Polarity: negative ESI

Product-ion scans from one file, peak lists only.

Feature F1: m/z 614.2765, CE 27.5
78.9577;2,79.9561;2,96.9589;100

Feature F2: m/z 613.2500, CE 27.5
59.0125;100,93.0334;1,121.0278;1,122.0363;5,123.0077;1,125.0234;2,149.0234;10,150.0312;47,151.0342;2,164.0469;3,165.0548;75,166.0581;3,169.0132;3,180.0418;5,181.0494;3,195.0655;91,196.0700;6,211.0971;4,301.0001;2,317.0309;2,344.1260;1,359.1501;4,407.1710;22,408.1752;2

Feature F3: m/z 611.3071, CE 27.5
59.0125;44,61.9869;2,71.0125;5,73.0280;3,79.9561;2,85.0283;2,88.9866;3,89.0231;3,101.0232;3,113.0228;2,123.0076;2,125.0234;4,139.1118;22,153.0911;5,163.1114;2,169.0130;4,181.1226;8,183.1019;27,199.1330;2,205.1229;5,225.1128;10,243.1232;10,285.1341;3,300.9987;2,345.1551;2,405.1756;2,593.2998;3,611.3071;100

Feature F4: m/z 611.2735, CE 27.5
59.0126;2,71.0124;1,78.9578;17,79.9560;4,96.9589;100,96.9682;25,98.0236;1,98.9060;2,118.9652;2,132.9806;1,189.0072;2,253.0923;1,277.2169;9,291.0400;2,333.0525;2,351.0603;8,407.1736;1,551.2511;1

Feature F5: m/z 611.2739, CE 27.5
78.9578;18,79.9561;5,96.9589;100,96.9682;26,98.0236;2,118.9651;1,277.2172;8,291.0402;1,351.0608;4

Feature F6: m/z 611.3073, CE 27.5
59.0126;17,61.9869;4,71.0127;7,78.9577;6,83.0127;2,85.0283;2,89.0231;3,95.0127;3,96.9587;5,101.0232;4,107.0125;4,111.0080;3,113.0234;2,123.0078;15,125.0233;18,139.0026;4,139.1119;4,140.0102;4,151.0027;7,152.9948;5,168.0054;4,169.0134;26,183.1019;6,211.0245;6,271.0455;5,299.9923;3,300.9998;7,611.3064;100

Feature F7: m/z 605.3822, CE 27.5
93.0333;5,148.0883;1,150.1044;1,163.1124;1,165.1276;26,166.1309;1,244.1077;6,247.2065;15,248.2098;1,273.1859;6,291.1966;100,292.2002;8,313.1784;24,314.1829;2,605.3823;30

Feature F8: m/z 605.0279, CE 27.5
107.0126;1,123.0077;2,124.0155;2,125.0233;4,151.0031;3,169.0133;4,247.0056;1,259.0063;2,269.0093;1,287.0011;1,329.0300;3,329.9837;8,330.9915;100,331.9957;8,362.0114;1,363.0173;9,364.0216;1,453.1036;11,493.0451;2,525.0706;65,526.0734;8,605.0276;4

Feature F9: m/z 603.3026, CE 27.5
59.0124;4,60.9916;3,71.0126;2,78.9576;1,87.0075;6,88.0028;7,88.9868;18,89.0231;100,90.0263;1,103.9192;6,122.8930;9,148.9088;27,162.9248;2,174.9247;2,176.9039;3,178.9202;1,180.9353;4,184.9540;1,190.9196;2,250.9410;1,277.2177;2,290.9381;1,320.9480;1,322.9628;7,324.9779;21,339.0018;3,342.9878;9,567.2272;1

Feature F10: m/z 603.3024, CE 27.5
53.0695;1,55.8924;1,59.0125;4,60.9918;8,78.9579;2,87.0075;5,88.0027;8,88.9868;56,89.0231;100,89.9897;1,103.9190;3,122.8931;4,134.1522;1,148.9091;10,162.9246;2,171.1025;1,176.9047;1,237.0499;2,322.9636;2,324.9775;9,342.9881;3

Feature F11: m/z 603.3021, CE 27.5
59.0124;49,61.9870;6,71.0124;15,83.0126;6,89.0231;12,96.9588;20,101.0232;14,113.0232;8,125.0233;6,125.0960;8,137.0963;11,163.1116;8,171.1018;5,185.1178;5,191.1438;13,207.1019;7,209.1180;27,225.1128;5,227.0606;9,245.1908;19,253.0926;45,269.0717;26,289.1809;95,290.1832;9,300.9985;6,307.1915;100,308.1948;9,439.2016;23

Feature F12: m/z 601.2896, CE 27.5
59.0124;1,61.9870;2,78.9578;4,79.9562;3,96.9589;100,98.0235;1,125.0235;1,169.0132;1,541.2665;2,601.2844;1

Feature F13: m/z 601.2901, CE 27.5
59.0126;1,71.0126;1,78.9578;3,79.9561;4,96.9589;100,171.1025;1,349.2042;1,379.2163;1,541.2692;4

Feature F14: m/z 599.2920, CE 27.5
59.0125;33,61.9870;7,71.0125;54,73.0282;15,83.0124;8,85.0282;18,87.0439;100,89.0232;13,95.0123;7,96.9586;13,101.0232;34,113.0233;19,123.0077;7,125.0233;21,161.0442;12,166.9978;8,169.0136;19,255.0297;7,271.0244;15,300.0270;40,300.9982;8,301.0332;12,315.0507;43,377.2175;9,447.0928;17,451.2182;45,539.2701;43,540.2705;6

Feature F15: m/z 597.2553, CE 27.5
59.0125;100,60.0159;1,121.0286;1,125.0232;2,151.0034;1,166.0626;18,169.0133;3,181.0861;27,182.0903;2,301.0356;2,391.1761;17,392.1811;2

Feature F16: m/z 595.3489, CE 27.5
55.0175;3,57.0331;3,59.0125;58,61.9869;8,71.0125;39,72.9916;3,73.0281;12,78.9176;2,79.9560;4,80.9637;2,83.0125;6,85.0282;15,87.0076;2,89.0232;6,95.0125;3,96.9590;5,99.0074;6,101.0232;35,113.0234;15,114.0272;2,125.0231;3,159.0289;3,161.0447;14,373.2748;3,379.1249;2,417.2652;3,535.3276;100,536.3314;19

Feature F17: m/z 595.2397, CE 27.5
59.0125;100,60.0160;1,359.1500;2,371.1503;2

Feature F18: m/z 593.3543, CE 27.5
55.0176;2,57.0332;2,58.0047;2,59.0125;40,61.9870;9,71.0125;19,72.9918;1,73.0281;5,83.0126;2,85.0282;8,87.0075;2,87.0438;1,89.0232;10,95.0127;1,96.9587;2,99.0075;1,101.0232;11,113.0234;7,119.0340;3,125.0233;1,153.1277;1,161.0446;3,169.0135;1,353.2692;3,371.2797;6,515.3240;1,533.3331;100,534.3361;15

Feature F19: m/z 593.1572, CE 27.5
56.9790;2,58.9947;24,59.0125;4,71.0125;5,74.9897;22,79.9560;39,80.9639;28,85.0283;2,87.9976;2,89.0231;3,96.9589;9,101.0231;3,112.9361;19,138.9519;100,169.0134;2,197.1182;2,207.1016;3,229.0896;7,231.1060;2,253.0928;3,285.0399;7,308.0334;2,323.0559;3,443.0985;2,465.1804;5,493.1750;9,547.1542;2,593.1531;13

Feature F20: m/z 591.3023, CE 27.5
57.0330;3,59.0125;83,61.9870;4,71.0125;64,72.9917;3,73.0282;17,78.9577;7,79.9560;4,85.0282;12,89.0231;82,95.0128;4,96.9588;61,96.9679;11,99.0076;29,101.0232;52,113.0233;17,115.0387;4,119.0339;10,125.0232;9,131.0341;14,149.0446;62,161.0447;5,169.0130;4,191.0555;10,221.0656;4,251.0770;7,531.2791;100,532.2833;14

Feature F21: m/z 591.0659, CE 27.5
79.9560;2,96.9589;100,493.0984;1

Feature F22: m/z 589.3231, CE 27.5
59.0125;25,70.0974;5,71.0125;6,73.0281;2,85.0281;3,89.0230;5,96.9587;4,101.0231;6,113.0238;3,121.1007;2,125.0234;1,161.0447;3,171.1025;3,183.1378;2,195.1385;2,235.0800;2,235.1700;7,253.0927;25,275.2017;15,276.2061;3,293.2122;100,294.2151;9,507.3369;2,578.3657;2

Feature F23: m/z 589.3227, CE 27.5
53.0532;2,57.0333;2,59.0125;33,61.9869;3,71.0126;6,71.0489;3,85.0285;2,89.0232;6,96.9589;5,101.0233;6,113.0232;4,119.0334;2,125.0232;2,125.0969;2,143.1075;3,209.1178;2,209.1536;2,223.1688;2,235.1699;21,236.1713;2,253.0929;24,258.3169;2,275.2016;24,276.2036;4,293.2122;100,294.2156;10,447.3138;2,576.0563;2

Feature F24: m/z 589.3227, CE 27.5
59.0125;27,61.9868;4,71.0125;26,72.9917;4,73.0281;12,75.0074;5,79.9561;1,83.0124;2,85.0282;4,87.0074;1,89.0232;28,96.9587;5,99.0076;24,101.0234;11,113.0231;4,119.0337;2,125.0234;2,131.0339;3,149.0444;4,169.0132;2,191.0551;4,223.1704;1,277.2168;4,295.2275;4,367.2482;3,398.0074;1,457.2804;8,589.3226;100

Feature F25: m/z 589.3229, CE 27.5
72.9918;2,75.0074;100,76.0108;1

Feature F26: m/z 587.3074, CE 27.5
59.0126;18,61.9869;4,68.8827;1,71.0124;8,73.0281;2,79.9560;4,85.0285;1,89.0233;6,95.0128;2,96.9590;9,98.9916;1,101.0233;6,113.0231;3,114.0529;1,125.0234;1,157.0865;1,165.1278;16,169.0122;1,171.1016;3,187.1989;1,197.1167;2,247.2064;7,253.0931;16,273.1857;5,291.1966;100,292.2003;8,417.6967;1,544.5164;1

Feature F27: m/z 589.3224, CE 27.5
69.2516;3,72.9917;1,75.0074;100,76.0108;1

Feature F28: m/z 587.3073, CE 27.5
59.0125;14,61.9869;1,71.0125;6,73.0282;1,79.9560;2,85.0281;1,89.0231;4,96.9590;4,101.0233;5,113.0235;2,119.0337;1,125.0232;1,149.0445;1,161.0446;2,165.1275;14,247.2060;8,253.0927;15,273.1862;4,291.1965;100,292.2000;10,527.2842;1

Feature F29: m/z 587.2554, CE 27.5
59.0125;17,71.0126;10,72.9916;1,85.0281;3,85.0647;8,89.0231;12,95.0125;2,98.9901;5,101.0232;9,113.0233;4,113.0597;2,115.0747;1,119.0339;6,123.0076;3,126.9847;3,131.0704;40,132.0741;1,166.9975;2,169.0124;1,182.9750;3,198.9698;3,199.9776;1,200.9859;8,270.9890;1,293.1241;100,294.1277;5,332.9688;1,580.8013;1

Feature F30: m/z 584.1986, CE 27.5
59.0125;3,61.9870;100,71.0125;2,85.0283;1,87.0074;1,88.9868;1,89.0229;3,93.0334;1,95.0124;1,101.0230;1,107.0130;2,111.0079;1,123.0075;4,125.0234;7,137.0233;1,149.0235;1,151.0026;4,155.0341;1,165.0545;1,166.0630;1,166.9979;3,169.0134;10,178.9981;2,215.0554;2,270.9888;1,273.0037;1,300.9996;5,301.0363;8
